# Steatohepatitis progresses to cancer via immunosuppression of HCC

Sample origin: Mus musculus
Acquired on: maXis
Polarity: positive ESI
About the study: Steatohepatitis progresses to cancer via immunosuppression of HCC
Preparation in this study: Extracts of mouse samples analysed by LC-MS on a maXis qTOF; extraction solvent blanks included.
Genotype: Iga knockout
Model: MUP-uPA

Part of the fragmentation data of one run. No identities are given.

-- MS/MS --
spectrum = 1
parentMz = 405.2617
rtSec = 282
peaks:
159.1173: 310
215.1427: 306
333.2242: 297
351.2309: 745
355.2654: 667
369.2442: 542
371.2528: 568
372.2606: 530
373.2766: 314
385.2385: 383
387.2543: 999
389.2710: 392
403.7442: 327
405.2660: 818

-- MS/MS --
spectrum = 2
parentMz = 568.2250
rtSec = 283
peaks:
393.2101: 385
394.2102: 72
411.2212: 608
412.2245: 104
429.2319: 310
430.2360: 87
447.2436: 393
448.2456: 93
509.1887: 121
527.1973: 704
528.1999: 177
529.2083: 65
545.2087: 999
546.2062: 201

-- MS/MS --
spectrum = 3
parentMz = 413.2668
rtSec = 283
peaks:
119.0827: 69
135.1185: 58
143.0879: 46
147.0788: 59
150.0626: 47
159.1149: 68
166.1026: 51
213.1630: 49
266.2037: 63
289.2136: 49
357.2419: 56
397.2692: 49
411.2359: 47
413.2695: 999

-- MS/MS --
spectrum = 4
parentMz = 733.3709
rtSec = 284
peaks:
188.1072: 102
199.1832: 88
314.2141: 81
347.1906: 79
355.2640: 999
356.2600: 124
373.2745: 988
374.2744: 190
375.2839: 122
391.2965: 162
654.5314: 81
696.5607: 102
730.3835: 83
731.4198: 88

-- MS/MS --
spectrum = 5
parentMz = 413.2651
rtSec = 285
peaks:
97.0625: 42
121.0681: 37
147.1136: 43
159.9804: 37
195.1381: 35
235.1061: 37
279.2329: 36
283.1578: 43
375.2546: 39
393.1834: 40
393.2848: 55
394.2676: 37
411.1987: 60
413.2697: 999

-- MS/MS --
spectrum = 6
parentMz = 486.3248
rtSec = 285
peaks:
159.1187: 62
171.1171: 54
185.1340: 56
213.1632: 89
225.1634: 53
241.1949: 48
245.1552: 84
313.2188: 123
337.2549: 68
355.2643: 925
356.2668: 138
373.2769: 705
374.2765: 183
486.3232: 999

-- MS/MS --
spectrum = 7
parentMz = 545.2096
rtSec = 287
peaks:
176.1080: 317
355.2665: 341
393.2162: 481
409.1758: 411
411.2173: 518
427.1930: 238
429.2287: 547
429.3009: 999
430.2994: 238
447.3140: 267
527.2082: 600
543.2725: 251
543.3389: 333
545.2132: 945

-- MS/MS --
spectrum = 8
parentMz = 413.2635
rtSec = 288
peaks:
107.0827: 81
131.0710: 104
145.1021: 88
161.0989: 145
183.0992: 81
185.1373: 76
300.1716: 78
347.2195: 83
393.2287: 126
393.2661: 99
395.2804: 92
411.2438: 81
411.2894: 182
413.2686: 999

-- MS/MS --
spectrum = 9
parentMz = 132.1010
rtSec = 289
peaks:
86.0942: 931
87.1002: 71
122.0195: 74
132.1006: 999

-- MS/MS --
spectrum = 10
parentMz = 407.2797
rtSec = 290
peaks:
159.1177: 261
333.2224: 226
335.2411: 360
351.2321: 270
353.2489: 828
354.2523: 349
355.2601: 344
369.2413: 639
371.2604: 865
372.2668: 253
373.2713: 230
387.2537: 999
389.2736: 716
407.2822: 644

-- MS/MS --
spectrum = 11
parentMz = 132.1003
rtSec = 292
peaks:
78.0217: 119
86.0945: 962
103.0526: 82
132.1017: 999

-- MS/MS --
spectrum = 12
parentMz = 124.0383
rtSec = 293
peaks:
80.0464: 33
124.0385: 999

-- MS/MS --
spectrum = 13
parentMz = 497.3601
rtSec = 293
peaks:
203.1438: 59
253.1920: 99
271.1989: 55
361.2498: 57
379.2985: 55
380.2892: 62
397.3080: 141
478.3244: 53
479.3038: 68
479.3504: 102
494.3222: 91
495.2807: 155
495.3447: 111
497.3598: 999

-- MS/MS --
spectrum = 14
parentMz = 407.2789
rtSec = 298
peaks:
175.1115: 169
199.1439: 183
305.2253: 251
323.2340: 240
335.2345: 291
351.2312: 544
353.2474: 891
369.2424: 487
371.2569: 999
373.2802: 331
387.2541: 420
389.2691: 537
405.2628: 729
407.2799: 542

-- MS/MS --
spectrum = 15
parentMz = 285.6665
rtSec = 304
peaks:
196.0935: 199
206.1158: 568
215.1206: 902
224.1240: 999
225.1263: 279
233.0893: 170
233.1310: 646
242.1348: 552
251.1424: 322
254.1457: 194
260.1468: 727
263.1494: 708
272.1513: 402
274.1551: 166

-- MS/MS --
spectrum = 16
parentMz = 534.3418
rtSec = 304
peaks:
326.2117: 75
344.2212: 231
345.2285: 123
362.2320: 995
363.2349: 195
381.3064: 78
411.2300: 84
417.3377: 100
465.2486: 192
466.2531: 91
519.3367: 83
531.2901: 83
531.3624: 117
534.3421: 999

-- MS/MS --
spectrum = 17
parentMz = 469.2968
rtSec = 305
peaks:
355.2635: 871
373.2724: 382
401.2527: 331
410.2621: 411
411.2206: 518
419.2626: 773
419.7663: 337
428.2689: 336
429.2296: 723
447.2418: 895
448.2503: 333
457.7869: 782
458.2918: 392
465.2543: 999

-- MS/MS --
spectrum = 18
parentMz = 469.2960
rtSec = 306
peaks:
355.2635: 873
356.2662: 255
410.2600: 589
410.7567: 275
411.2238: 465
419.2649: 509
419.7667: 486
428.2729: 432
429.2309: 638
447.2449: 815
448.2433: 352
457.7898: 813
458.2899: 551
465.2547: 999

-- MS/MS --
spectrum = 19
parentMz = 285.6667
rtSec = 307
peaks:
81.0660: 151
161.1307: 204
169.0982: 109
200.1093: 107
206.1160: 294
215.1195: 673
224.1274: 999
233.1324: 558
242.1365: 848
245.1454: 171
251.1429: 430
260.1476: 331
263.1492: 192
272.1580: 490

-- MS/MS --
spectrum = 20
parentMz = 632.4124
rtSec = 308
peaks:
355.2644: 999
356.2680: 229
373.2770: 576
374.2771: 179
411.2240: 358
429.2333: 237
430.2393: 213
447.2419: 571
465.2522: 421
466.2572: 184
605.3914: 176
614.4059: 250
630.3685: 273
632.4177: 939

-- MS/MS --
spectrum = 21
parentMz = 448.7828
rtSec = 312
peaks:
353.2440: 386
355.2626: 999
371.2638: 220
373.2762: 487
391.2863: 432
409.2539: 283
411.2231: 274
418.2573: 249
418.7549: 300
419.2601: 220
427.2603: 441
429.2289: 556
437.2749: 585
447.2445: 812

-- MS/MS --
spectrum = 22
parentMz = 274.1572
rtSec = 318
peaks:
113.9596: 263
142.1571: 335
157.0087: 287
191.1081: 245
209.1161: 999
224.1251: 401
227.1279: 586
228.1264: 269
229.1406: 251
233.1300: 515
255.1583: 933
256.1623: 287
263.1486: 915
272.1537: 814

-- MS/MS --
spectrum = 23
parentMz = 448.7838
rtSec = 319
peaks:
159.1150: 228
355.2589: 283
389.2739: 241
411.2177: 132
419.2593: 137
429.2302: 390
429.2941: 127
436.7712: 139
437.2745: 526
437.7868: 307
446.2814: 999
446.7813: 307
447.2473: 771
448.7819: 168

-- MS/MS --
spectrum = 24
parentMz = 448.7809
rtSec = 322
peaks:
159.1187: 240
355.2633: 453
401.2541: 213
411.2224: 456
411.2828: 176
419.2635: 437
428.2695: 305
429.2267: 683
430.2684: 194
437.2758: 897
437.7757: 219
446.2785: 993
446.7829: 514
447.2428: 999

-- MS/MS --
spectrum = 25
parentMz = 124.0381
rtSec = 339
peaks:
80.0476: 38
95.0854: 57
124.0381: 999

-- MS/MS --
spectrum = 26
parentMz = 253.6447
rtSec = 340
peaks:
108.9994: 269
109.0980: 298
152.0435: 298
171.0327: 279
171.1187: 307
195.8661: 336
215.1001: 442
217.1133: 288
220.1211: 336
224.1274: 980
230.1234: 317
231.1026: 432
233.1283: 999
242.1389: 845

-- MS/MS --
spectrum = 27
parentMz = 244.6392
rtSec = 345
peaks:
161.0728: 59
170.0776: 92
183.0840: 75
184.0949: 61
196.0937: 104
199.0672: 66
206.1137: 186
215.1185: 75
224.1236: 650
225.1309: 76
226.1221: 55
233.0893: 64
233.1306: 999
242.1369: 935

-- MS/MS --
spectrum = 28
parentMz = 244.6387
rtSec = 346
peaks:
81.0625: 57
105.0698: 48
170.0733: 69
176.0807: 58
177.0857: 84
190.0934: 55
191.1004: 59
206.1067: 57
215.1218: 146
224.1255: 554
233.1308: 999
234.1349: 64
235.1209: 46
242.1368: 832

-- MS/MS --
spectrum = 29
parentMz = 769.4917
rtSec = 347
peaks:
185.1338: 51
195.1385: 41
279.2331: 399
280.2367: 85
301.2179: 43
355.2635: 904
356.2672: 265
357.2746: 55
373.2735: 999
374.2765: 186
391.2823: 109
392.2859: 62

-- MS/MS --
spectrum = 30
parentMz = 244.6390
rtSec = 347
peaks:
81.0690: 99
109.0984: 159
115.0738: 106
182.0784: 117
198.1161: 124
203.0627: 166
206.1086: 286
207.1175: 198
215.1189: 187
224.1246: 381
232.1330: 131
233.1322: 999
237.0828: 109
242.1364: 579

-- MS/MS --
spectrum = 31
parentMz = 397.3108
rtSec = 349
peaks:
121.1023: 234
200.1592: 195
233.1916: 188
237.1488: 176
257.2116: 999
279.2316: 310
281.1908: 195
287.2072: 249
303.2430: 184
322.2790: 195
349.2040: 234
361.2437: 184
378.2308: 199
397.3106: 827

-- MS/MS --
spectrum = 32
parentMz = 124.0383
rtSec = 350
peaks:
79.0344: 51
124.0380: 999

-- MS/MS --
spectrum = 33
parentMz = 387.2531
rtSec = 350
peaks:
155.0865: 62
171.1175: 128
183.1143: 91
195.1176: 74
209.1376: 103
210.1396: 111
311.2002: 180
333.2238: 65
351.2328: 135
355.2665: 69
369.2434: 519
370.2460: 117
371.2549: 110
387.2538: 999

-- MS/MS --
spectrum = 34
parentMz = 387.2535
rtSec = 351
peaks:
155.0858: 35
173.0958: 59
183.1171: 40
195.1165: 22
197.1320: 29
210.1407: 42
211.1461: 25
233.1531: 21
311.2021: 149
333.2212: 38
351.2344: 50
369.2427: 512
370.2465: 95
387.2536: 999

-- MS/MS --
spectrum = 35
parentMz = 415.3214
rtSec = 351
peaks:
85.0262: 93
97.1000: 75
133.0994: 83
145.0997: 128
157.0992: 114
159.1180: 97
213.1643: 156
227.1801: 91
289.2168: 99
357.2773: 283
397.3095: 999
398.3157: 167
413.3020: 94
415.3218: 698

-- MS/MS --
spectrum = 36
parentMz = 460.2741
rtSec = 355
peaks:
146.0262: 563
174.1308: 230
228.1015: 260
229.1054: 245
279.2378: 205
321.2396: 241
357.2748: 278
362.2586: 201
431.2417: 209
441.3031: 300
442.2633: 523
458.2592: 344
458.3414: 245
460.2708: 999

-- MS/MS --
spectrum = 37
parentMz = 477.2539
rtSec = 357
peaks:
149.0975: 41
159.1173: 52
395.2245: 109
413.2369: 185
428.2951: 48
431.2477: 266
432.2584: 105
449.2588: 999
450.2590: 327
451.2601: 55
475.2870: 95
477.2532: 161

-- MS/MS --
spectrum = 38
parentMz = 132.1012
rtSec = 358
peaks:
86.0940: 476
87.0981: 84
113.9619: 126
132.1007: 999

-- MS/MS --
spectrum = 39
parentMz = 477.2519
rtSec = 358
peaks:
147.1143: 75
227.1401: 67
309.2306: 53
337.2560: 99
395.2306: 53
413.2356: 295
414.2365: 54
428.2969: 152
431.2488: 425
432.2446: 72
449.2039: 70
449.2575: 999
450.2629: 310
475.3212: 58

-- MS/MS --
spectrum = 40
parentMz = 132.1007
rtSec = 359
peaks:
86.0940: 771
87.0973: 83
90.0537: 39
122.0156: 63
132.1018: 999

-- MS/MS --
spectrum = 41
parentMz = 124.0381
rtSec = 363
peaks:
84.0527: 32
107.0560: 32
124.0375: 999

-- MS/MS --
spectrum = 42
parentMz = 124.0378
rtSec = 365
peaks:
97.0213: 19
124.0384: 999

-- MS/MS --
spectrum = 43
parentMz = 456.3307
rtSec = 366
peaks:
119.0882: 52
121.0980: 80
133.0978: 60
146.0263: 57
211.1301: 60
227.1328: 61
278.2213: 55
339.2562: 57
403.2548: 62
421.2506: 62
438.3120: 53
453.2804: 57
454.2288: 72
456.3327: 999

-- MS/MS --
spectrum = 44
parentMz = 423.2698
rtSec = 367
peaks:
81.0658: 266
95.0831: 283
145.0988: 171
148.0588: 260
149.1340: 201
215.1437: 196
277.2195: 193
279.2332: 999
335.2384: 213
353.2440: 255
355.2441: 210
371.2642: 378
389.2610: 285
405.2606: 266

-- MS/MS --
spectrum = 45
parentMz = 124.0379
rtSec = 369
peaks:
80.0462: 32
113.9625: 31
124.0381: 999

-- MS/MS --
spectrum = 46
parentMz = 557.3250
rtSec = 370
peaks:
85.0248: 83
149.1304: 78
157.0985: 74
195.1167: 72
217.1505: 72
279.2317: 102
295.1192: 70
335.2249: 142
537.3554: 76
554.3117: 78
554.3575: 107
555.3053: 170
555.3339: 130
557.3261: 999

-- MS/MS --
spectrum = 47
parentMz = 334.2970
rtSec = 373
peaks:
113.0917: 139
131.0859: 146
135.1179: 139
141.0940: 160
151.0794: 128
195.1462: 160
245.1967: 204
280.2578: 164
289.2175: 182
298.2849: 135
301.0732: 150
316.2696: 157
317.2151: 164
334.3001: 999

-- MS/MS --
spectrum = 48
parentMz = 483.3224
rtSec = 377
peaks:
95.0845: 89
109.0991: 84
131.0838: 76
205.0986: 80
206.1022: 71
279.2318: 999
280.2336: 124
301.1597: 70
301.2101: 68
437.2528: 69
466.2888: 130
480.3539: 189
481.3019: 100
483.3213: 333

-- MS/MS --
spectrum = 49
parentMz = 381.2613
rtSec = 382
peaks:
133.0994: 83
145.1040: 42
159.1212: 45
189.1182: 33
211.1369: 34
255.2117: 41
275.1168: 35
298.3506: 47
303.2370: 60
345.2416: 52
365.2723: 74
379.1995: 49
379.2429: 148
381.2625: 999

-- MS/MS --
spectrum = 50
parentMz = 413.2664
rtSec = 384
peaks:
93.0677: 57
95.0831: 48
131.0899: 53
163.1102: 73
238.1630: 48
275.2020: 51
357.2731: 58
361.2422: 68
395.2889: 67
397.3098: 239
398.3083: 86
411.2540: 262
411.3185: 57
413.2679: 999

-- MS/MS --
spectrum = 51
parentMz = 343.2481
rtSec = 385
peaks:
95.0835: 112
107.0832: 153
121.0984: 221
141.0771: 101
149.1119: 109
195.1342: 126
207.1402: 117
282.1423: 98
287.2169: 142
301.2157: 98
305.2619: 106
324.1769: 139
325.2375: 104
343.2474: 999

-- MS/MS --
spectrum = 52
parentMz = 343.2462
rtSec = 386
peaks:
83.0478: 669
95.0877: 450
125.0950: 540
167.1296: 410
186.1465: 999
241.1770: 370
277.2122: 580
287.2225: 900
288.2286: 370
296.0002: 370
323.2523: 480
326.2433: 410
332.2134: 430
341.2458: 570

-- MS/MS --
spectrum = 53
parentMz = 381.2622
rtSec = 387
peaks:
87.0383: 104
111.0791: 96
165.0943: 118
225.1437: 118
249.1865: 149
303.1953: 121
313.2070: 149
328.2339: 115
329.1859: 141
363.2544: 121
379.1761: 127
379.2519: 270
379.3204: 180
381.2609: 999

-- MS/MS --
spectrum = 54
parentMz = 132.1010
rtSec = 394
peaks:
86.0940: 825
113.9633: 47
132.1012: 999

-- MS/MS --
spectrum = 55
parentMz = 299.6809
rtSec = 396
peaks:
158.1035: 180
187.1048: 269
219.1263: 203
229.1286: 183
244.8701: 191
247.1408: 741
247.1684: 211
256.1480: 933
258.1443: 207
265.1547: 999
268.1634: 418
277.1671: 379
280.2662: 293
286.1685: 316

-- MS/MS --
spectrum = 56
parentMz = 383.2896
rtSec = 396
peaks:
121.1011: 87
134.1037: 77
189.1178: 75
241.1517: 74
245.1467: 92
273.1791: 78
295.2469: 97
347.2637: 127
363.2506: 137
365.2527: 117
366.3021: 178
381.2526: 80
381.7755: 75
383.2914: 999

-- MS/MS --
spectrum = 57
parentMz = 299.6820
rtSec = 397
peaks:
81.0677: 156
131.0872: 134
147.0704: 115
215.1201: 215
224.1239: 154
238.1411: 492
247.1529: 290
256.1507: 999
257.1530: 146
265.1586: 646
268.1665: 171
274.1636: 146
280.2379: 121
280.2598: 136

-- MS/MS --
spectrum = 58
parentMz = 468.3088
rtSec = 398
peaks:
124.9987: 88
161.1332: 116
184.0730: 999
335.2251: 81
339.2762: 74
355.2548: 96
415.2937: 100
430.3162: 218
431.2721: 134
431.3092: 74
435.3161: 74
448.3200: 153
466.3299: 150
468.3129: 592

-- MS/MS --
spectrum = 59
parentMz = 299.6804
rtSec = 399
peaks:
109.0986: 142
159.1205: 118
197.0973: 164
215.1182: 266
220.1272: 133
221.1557: 151
224.1267: 345
233.1343: 142
247.1467: 403
256.1527: 999
265.1598: 357
268.1658: 300
281.2631: 136
288.1386: 127

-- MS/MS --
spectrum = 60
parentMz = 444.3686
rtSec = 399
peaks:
85.0259: 110
91.0510: 40
144.1040: 46
164.0145: 47
259.1691: 40
340.6606: 41
363.2437: 43
367.2711: 58
383.2974: 39
408.2410: 52
408.2850: 48
425.3431: 40
442.3083: 84
444.3696: 999

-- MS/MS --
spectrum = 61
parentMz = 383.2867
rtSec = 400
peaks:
84.0788: 121
102.0871: 104
131.0837: 133
135.1193: 121
159.1159: 177
185.1313: 117
187.1457: 102
329.2470: 111
349.2468: 154
367.2190: 100
367.2401: 108
381.2257: 102
381.2932: 121
383.2837: 999

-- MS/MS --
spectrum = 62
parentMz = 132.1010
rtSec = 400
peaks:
86.0948: 652
87.0947: 35
113.9617: 105
132.1010: 999

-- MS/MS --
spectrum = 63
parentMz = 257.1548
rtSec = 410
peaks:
107.0873: 115
147.1146: 120
177.0871: 113
184.0976: 154
197.1042: 228
207.1244: 195
225.1339: 923
233.1340: 132
234.1390: 999
237.1442: 290
243.1416: 135
246.1466: 483
255.1592: 125
257.1580: 118

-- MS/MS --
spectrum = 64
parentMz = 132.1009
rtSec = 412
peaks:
86.0743: 43
86.0947: 999
87.0989: 49
132.1008: 789

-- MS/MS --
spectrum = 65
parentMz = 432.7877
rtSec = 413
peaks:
357.2788: 999
358.2824: 200
395.2237: 155
403.2699: 256
403.7699: 140
411.2660: 81
412.2744: 935
412.7769: 385
413.2389: 557
415.3139: 77
421.2807: 773
421.7826: 269
422.2854: 168
431.2496: 635

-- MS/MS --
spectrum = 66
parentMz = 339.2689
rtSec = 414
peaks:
79.0506: 142
124.1184: 146
133.1071: 206
147.1142: 142
173.1475: 157
191.1097: 146
209.1186: 142
275.2000: 142
277.2151: 176
304.2756: 142
319.2705: 191
321.2551: 385
337.2538: 210
339.2690: 999

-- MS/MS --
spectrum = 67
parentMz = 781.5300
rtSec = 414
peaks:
135.1157: 43
215.1807: 43
243.2108: 51
261.2219: 55
307.2637: 886
308.2673: 187
339.2705: 75
357.2791: 999
358.2838: 192
375.2917: 115

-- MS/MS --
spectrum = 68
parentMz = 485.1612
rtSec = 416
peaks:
95.0841: 263
177.0186: 481
273.0769: 285
279.2318: 370
297.0751: 502
299.2597: 999
300.2628: 269
313.2696: 333
379.1201: 647
391.1173: 639
466.2594: 424
482.3209: 293
483.3330: 295
485.1599: 583

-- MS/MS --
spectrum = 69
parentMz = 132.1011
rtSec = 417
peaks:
86.0941: 792
113.9377: 56
122.0176: 47
132.1009: 999

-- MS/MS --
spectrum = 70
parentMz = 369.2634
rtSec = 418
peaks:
115.0567: 74
130.0821: 131
133.0969: 107
165.1295: 72
177.1335: 153
181.1294: 77
182.1086: 103
270.1454: 77
277.2113: 162
290.2104: 74
317.1730: 120
350.2133: 77
367.2190: 111
369.2623: 999

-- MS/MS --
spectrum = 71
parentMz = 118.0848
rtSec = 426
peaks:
118.0845: 999

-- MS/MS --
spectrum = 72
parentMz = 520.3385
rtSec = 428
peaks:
124.9979: 69
184.0733: 999
185.0760: 59
520.3408: 510

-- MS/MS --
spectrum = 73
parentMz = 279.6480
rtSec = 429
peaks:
93.9992: 258
112.9917: 191
121.0993: 249
135.0401: 172
136.9326: 182
169.0447: 191
181.0228: 487
184.0725: 683
191.1410: 196
217.1950: 172
233.0813: 172
240.1000: 999
250.1515: 258
258.1301: 354

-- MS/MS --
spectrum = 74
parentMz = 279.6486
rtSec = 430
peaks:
104.1079: 169
112.9911: 132
118.9216: 305
136.9311: 252
139.0301: 231
149.0330: 227
153.1308: 140
172.9517: 182
184.0733: 999
229.1820: 132
238.9926: 244
240.1017: 764
259.8386: 165
273.1703: 182

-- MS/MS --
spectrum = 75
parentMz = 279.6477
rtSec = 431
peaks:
81.0664: 313
117.0990: 196
124.9976: 186
139.0238: 318
141.0811: 225
154.9429: 230
162.9466: 196
184.0749: 999
185.0782: 309
190.9594: 211
240.1059: 348
249.1094: 255
269.1646: 284
270.1467: 309

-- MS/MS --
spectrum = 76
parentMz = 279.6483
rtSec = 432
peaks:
81.0682: 191
86.0937: 313
124.9987: 712
136.1119: 154
136.9305: 377
184.0705: 999
210.1227: 159
229.1326: 218
239.0968: 175
240.0962: 446
246.1502: 239
255.1835: 170
256.1519: 213
271.0471: 165

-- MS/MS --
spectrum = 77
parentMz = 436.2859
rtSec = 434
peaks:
203.1741: 181
223.1764: 246
239.1790: 204
245.2271: 169
264.2725: 653
282.2816: 350
299.2522: 154
335.2235: 161
383.3226: 350
384.2950: 196
395.2736: 154
401.3398: 334
417.2990: 304
436.2850: 999

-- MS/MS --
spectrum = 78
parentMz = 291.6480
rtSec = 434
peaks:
95.0853: 206
105.0010: 198
112.9895: 198
124.9971: 730
133.0674: 198
174.0968: 213
184.0721: 737
198.9678: 390
205.0420: 206
228.9827: 383
240.1022: 999
243.0982: 269
261.1356: 312
275.1975: 213

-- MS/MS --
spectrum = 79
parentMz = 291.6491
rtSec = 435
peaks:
104.1042: 554
124.9987: 602
141.0016: 433
154.9413: 686
158.0388: 433
162.9454: 638
184.0750: 963
203.0626: 469
216.1743: 650
240.0938: 385
241.1025: 494
246.1187: 409
261.1368: 999
273.1693: 397

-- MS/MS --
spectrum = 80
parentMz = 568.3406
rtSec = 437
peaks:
124.9987: 77
184.0731: 999
185.0766: 43
566.3228: 141
568.3417: 585

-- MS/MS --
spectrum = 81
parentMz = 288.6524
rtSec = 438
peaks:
104.1046: 786
105.9616: 291
125.0259: 310
153.1298: 281
170.9130: 378
174.9479: 310
175.1129: 281
184.0744: 699
187.0336: 378
201.0365: 320
227.0857: 320
240.1051: 805
250.1251: 456
256.0034: 999

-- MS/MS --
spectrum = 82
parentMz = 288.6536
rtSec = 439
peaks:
79.0500: 176
81.0665: 176
105.1113: 203
112.9904: 208
131.0038: 246
154.9419: 363
184.0741: 999
210.9700: 208
240.0971: 641
256.0047: 379
274.0313: 224
275.7892: 176
276.1618: 219
287.1348: 460

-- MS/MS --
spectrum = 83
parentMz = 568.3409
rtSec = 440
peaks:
86.0937: 33
104.1055: 242
124.9984: 48
184.0734: 621
185.0771: 38
507.2493: 149
508.2512: 36
550.3306: 34
566.3218: 309
568.3406: 999

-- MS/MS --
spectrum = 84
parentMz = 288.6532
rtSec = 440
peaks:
91.0553: 347
105.0676: 389
118.9194: 431
125.0040: 347
151.0030: 337
154.9479: 452
180.9559: 883
184.0720: 925
191.0536: 337
195.0833: 379
198.9700: 463
240.0986: 999
256.0008: 757
273.1902: 337

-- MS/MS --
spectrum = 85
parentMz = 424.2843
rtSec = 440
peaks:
85.0240: 36
252.2348: 24
252.2705: 368
253.2722: 53
270.2807: 125
350.2445: 43
383.2680: 32
389.2657: 22
406.2722: 58
407.2754: 21
408.2851: 28
411.2943: 22
422.3272: 142
424.2834: 999

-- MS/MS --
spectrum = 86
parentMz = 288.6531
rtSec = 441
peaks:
104.1040: 301
118.9184: 190
124.9970: 236
136.9313: 322
149.0995: 140
166.0629: 333
176.1041: 183
180.9552: 272
184.0731: 999
192.9574: 140
240.0992: 290
255.0056: 158
276.1530: 218
282.0958: 168

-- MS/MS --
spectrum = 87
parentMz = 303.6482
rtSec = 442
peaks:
83.0437: 440
91.0516: 533
109.1006: 999
155.0337: 440
165.1200: 440
212.0991: 480
212.2397: 879
213.2441: 599
267.1216: 466
267.1471: 480
282.1776: 440
284.3000: 892
285.2981: 493
301.6885: 599

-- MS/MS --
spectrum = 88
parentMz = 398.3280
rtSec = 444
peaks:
85.0268: 387
137.1297: 28
147.1191: 42
162.0243: 27
170.1039: 32
212.0818: 25
237.2189: 29
331.2142: 45
339.2418: 47
340.2601: 31
353.2696: 25
383.2032: 25
396.2834: 25
398.3284: 999

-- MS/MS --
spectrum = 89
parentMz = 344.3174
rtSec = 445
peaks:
88.0741: 101
247.2388: 22
252.2689: 51
253.2710: 21
254.2844: 24
264.2658: 65
270.2790: 34
282.2788: 375
283.2833: 67
284.2834: 18
300.2904: 425
301.2947: 75
326.3063: 54
344.3175: 999

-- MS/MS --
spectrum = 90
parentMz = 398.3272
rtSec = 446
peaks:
85.0260: 232
86.0293: 57
119.0796: 16
137.1301: 15
144.0975: 30
219.2208: 20
237.2310: 48
241.1485: 32
339.2532: 49
361.3050: 15
381.2795: 22
383.2832: 24
386.8664: 14
398.3270: 999

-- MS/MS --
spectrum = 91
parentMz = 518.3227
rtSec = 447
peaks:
86.0950: 104
104.1050: 156
124.9981: 36
146.9818: 270
184.0731: 596
185.0766: 36
313.2757: 206
314.2758: 62
459.2513: 230
460.2593: 55
515.3170: 63
515.8113: 52
516.3203: 38
518.3237: 999
